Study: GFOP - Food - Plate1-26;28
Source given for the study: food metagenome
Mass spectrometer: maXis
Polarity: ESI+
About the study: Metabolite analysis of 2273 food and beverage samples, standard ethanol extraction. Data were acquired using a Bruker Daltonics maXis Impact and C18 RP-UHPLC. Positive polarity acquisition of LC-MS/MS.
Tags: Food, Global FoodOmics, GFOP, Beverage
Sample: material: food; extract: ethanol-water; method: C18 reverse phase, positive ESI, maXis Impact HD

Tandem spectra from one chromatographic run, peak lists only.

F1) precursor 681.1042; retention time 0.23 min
110.0718|37
156.0777|136
210.0875|156
227.1146|1000
228.1118|143
241.1306|135
249.0958|123
265.0689|49
271.0803|68
287.0506|40
475.1871|83
497.1707|59
498.1668|42
622.0273|163

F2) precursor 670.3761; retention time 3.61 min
70.0670|45
155.0825|301
185.1627|59
205.0816|85
213.1590|44
226.1549|89
254.1153|36
254.1507|268
255.1536|56
285.0780|46
304.1477|32
361.1700|36
367.2378|35
369.1772|180
387.1849|32
458.2238|1000
459.2261|209
460.2329|38
466.3096|37
571.3058|31
622.0264|333
623.0281|68
670.3766|38

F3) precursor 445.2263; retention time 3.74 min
184.0904|514
185.0973|282
186.0977|51
188.1065|83
201.1145|73
202.1226|134
216.1384|1000
217.1420|143
285.0766|71
342.1652|103
343.1640|34
401.2374|278
402.2406|85

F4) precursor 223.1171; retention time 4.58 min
99.0144|36
102.0551|34
125.0166|46
126.0248|229
127.0327|141
145.0882|125
146.0612|60
146.0949|37
147.0670|33
152.0051|44
158.0961|30
159.0686|66
159.1036|41
170.0734|121
172.0753|48
173.0838|176
174.0915|957
175.0958|107
185.0987|71
186.0950|35
187.0984|84
188.1066|274
189.1106|48
202.1231|1000
203.1270|137
205.0551|69
206.0623|41
220.0784|107

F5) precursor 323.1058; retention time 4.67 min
84.0460|94
102.0382|41
103.0531|66
112.0215|165
113.0223|40
114.0384|113
120.0814|1000
121.0841|44
130.0310|250
131.0497|44
140.0177|38
146.0602|79
166.0882|151
206.0632|64
277.1032|56

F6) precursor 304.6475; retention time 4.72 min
122.0608|81
124.9985|59
158.1160|54
179.1300|89
184.0757|145
192.1365|69
206.1599|47
247.0857|85
262.2167|136
290.2130|1000

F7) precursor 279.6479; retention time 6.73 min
86.0980|207
98.9849|56
104.1074|206
110.9759|50
112.9910|58
118.9228|45
125.0006|714
128.9859|65
131.0014|63
136.9312|161
139.0322|68
146.9972|74
149.0113|70
154.9431|144
162.9482|69
166.0640|88
172.9523|115
180.9575|115
181.0269|113
184.0738|1000
185.0773|56
190.9630|127
198.9688|189
216.9798|245
228.9783|54
240.0990|309
257.1060|68
258.0418|51

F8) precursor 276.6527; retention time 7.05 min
95.0861|124
104.1085|486
109.1005|162
112.9931|279
125.0019|114
131.0024|253
136.9352|269
139.0314|273
149.0117|199
162.9475|213
167.0863|112
172.9516|308
178.0785|114
180.9541|173
184.0743|1000
190.9647|140
198.9675|395
210.9707|129
216.9771|206
228.9742|242
258.0408|114

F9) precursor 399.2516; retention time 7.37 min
85.0300|1000
86.0339|63
144.1035|241
239.2362|77
257.2491|33
283.2654|49
341.2688|420
342.2738|74

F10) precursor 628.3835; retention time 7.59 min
122.0603|363
136.0733|64
140.0720|94
152.0703|206
170.0792|66
184.0773|57
188.0927|523
206.1019|137
220.0359|325
276.0657|218
307.1587|56
341.3087|102
466.3318|75
477.2294|95
526.3375|72
544.3429|1000
545.3449|310
546.3555|58
574.3503|125
593.3574|70
625.0355|166

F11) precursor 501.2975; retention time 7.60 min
120.9676|50
145.9987|38
172.9509|32
184.0756|57
190.9624|31
195.0032|87
210.9699|34
228.9802|65
246.9914|39
270.9316|37
308.9445|89
326.9524|60
341.3052|479
342.3133|79
364.9716|80
381.2968|63
421.2080|33
443.2557|105
461.2651|1000
462.2651|160
477.2307|260
478.2384|45
495.2387|168
496.2415|49

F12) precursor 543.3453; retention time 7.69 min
104.1081|277
105.1149|35
146.9822|162
184.0747|133
341.3070|204
487.2811|1000
488.2847|153
506.3639|52
541.3328|75
543.3433|60

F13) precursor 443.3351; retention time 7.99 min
137.0531|38
177.0291|40
179.0684|91
184.0747|91
259.0324|52
287.1016|36
315.0932|138
333.1097|63
335.3407|41
343.1680|42
389.1725|180
443.3339|1000

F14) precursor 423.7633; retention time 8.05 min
85.0298|1000
86.0974|31
95.0859|36
109.1044|36
144.1030|237
152.9969|35
163.0165|50
180.9903|54
184.0741|58
229.0737|37
267.2713|73
269.1068|80
287.1159|83
351.1841|78
369.1927|177
369.3029|250
370.2000|39
387.2077|152
419.2561|45
421.3752|66

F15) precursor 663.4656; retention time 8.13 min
133.0858|22
184.0722|92
622.0317|98
663.4657|1000

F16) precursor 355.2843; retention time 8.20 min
79.0561|42
81.0715|51
95.0852|114
107.0861|50
109.1013|57
119.0873|43
133.1006|67
135.1185|34
137.1357|64
163.1485|48
175.1478|46
245.2256|77
263.2379|98
317.1800|80
335.1890|114
355.2812|1000

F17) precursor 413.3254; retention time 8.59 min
312.2919|23
337.2041|120
413.3252|1000

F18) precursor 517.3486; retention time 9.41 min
97.0114|32
120.0831|238
166.0896|93
172.0775|32
174.0916|107
184.0734|307
206.0650|144
266.2859|158
267.2867|63
290.2906|32
307.2477|88
324.1869|37
324.2735|1000
325.2753|245
326.2686|31
368.3305|64
414.3377|176
415.3451|73
471.3439|45
517.3521|434

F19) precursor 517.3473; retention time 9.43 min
95.0876|53
109.1010|51
116.0546|49
120.0841|207
135.1194|45
166.0878|163
174.0910|73
184.0745|379
185.0831|43
206.0669|144
266.2876|250
267.2854|48
290.2859|51
307.2525|76
324.2729|1000
325.2749|240
326.2695|53
368.3263|59
369.3398|43
414.3359|227
415.3378|53
471.3442|40
500.3175|44
517.3474|366

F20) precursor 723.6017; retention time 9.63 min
86.0971|14
119.0873|31
121.1030|38
124.9995|13
147.1163|17
149.1327|13
157.1010|17
184.0741|362
185.0775|81
186.0796|41
203.1821|34
204.1837|13
266.2875|21
269.2281|30
279.2696|44
330.2830|24
337.2765|45
361.2765|324
362.2783|71
364.2628|76
438.2977|16
479.3402|17
579.5336|44
583.5119|50
584.5213|15
720.4759|16
720.5824|41
723.6028|1000

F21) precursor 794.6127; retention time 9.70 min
184.0744|1000
185.0772|50
605.5555|35
606.5552|104

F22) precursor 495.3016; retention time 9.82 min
184.0738|14
493.3150|10
495.3013|1000

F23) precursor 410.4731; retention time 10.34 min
184.0738|106
264.2706|38
410.4734|1000

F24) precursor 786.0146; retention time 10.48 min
146.9838|72
164.0068|33
184.0742|1000
185.0774|60
599.4935|35
605.5513|80
782.5648|56
786.0164|390

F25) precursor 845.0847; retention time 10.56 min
99.0807|18
117.0920|30
146.9810|16
157.1243|12
175.1303|13
184.0451|23
184.0745|195
185.0761|13
215.1474|10
233.1755|21
265.2540|17
273.1890|13
389.2477|14
447.2971|27
505.3385|16
563.3814|19
569.4954|14
679.4743|14
721.4709|10
737.4914|11
780.5600|42
781.5529|16
796.5536|14
841.5969|15
842.5944|14
842.6612|12
843.5666|87
845.0825|1000

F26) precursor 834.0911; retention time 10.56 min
115.0740|95
117.0911|278
146.9820|93
157.1239|120
175.1336|179
184.0735|531
233.1746|121
331.2105|116
389.2534|178
447.2952|214
448.2978|85
505.3406|226
563.3704|144
575.5038|76
619.4030|94
621.4222|275
623.5013|79
679.4596|188
680.4739|77
737.4963|141
780.5392|74
793.5295|74
795.5498|85
830.0593|569
830.5630|1000
831.0635|396
831.5737|134
832.0667|84

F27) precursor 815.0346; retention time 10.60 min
184.0739|1000
185.0785|64
791.5336|33
812.5333|35
812.6182|38
815.0361|793

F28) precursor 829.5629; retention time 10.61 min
117.0870|26
157.1299|26
184.0737|378
233.1705|21
389.2505|43
447.2960|40
505.3468|31
563.3832|41
564.3807|21
621.4272|36
643.4556|19
644.4767|22
679.4557|41
707.4874|23
737.5042|36
758.5775|21
771.4944|27
795.5342|26
807.0618|28
826.5358|35
827.5356|24
827.5978|37
829.5596|1000

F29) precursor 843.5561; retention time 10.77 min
81.0350|9
87.0461|21
157.1226|10
184.0741|48
197.1168|8
200.1201|8
359.2038|11
417.2539|23
418.2519|9
475.2897|30
533.3341|33
534.3340|16
575.5057|13
591.3704|25
592.3729|9
599.5063|15
649.4156|29
707.4635|18
708.4628|9
765.4972|20
766.4925|10
820.5515|13
821.0604|17
821.5529|12
823.5427|23
824.5463|10
841.5734|15
843.5567|1000

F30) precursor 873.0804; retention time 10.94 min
87.0453|17
99.0821|9
184.0735|141
185.0767|8
200.1246|16
296.0504|14
359.2080|12
417.2460|29
418.2495|12
475.2873|23
533.3315|27
575.5129|14
591.3748|26
601.5230|49
602.5234|20
649.4136|27
707.4526|21
708.4482|12
765.4978|18
766.5029|9
823.5436|11
850.0883|14
870.0983|9
870.5467|14
870.6011|26
871.0950|10
871.5645|12
873.0780|1000
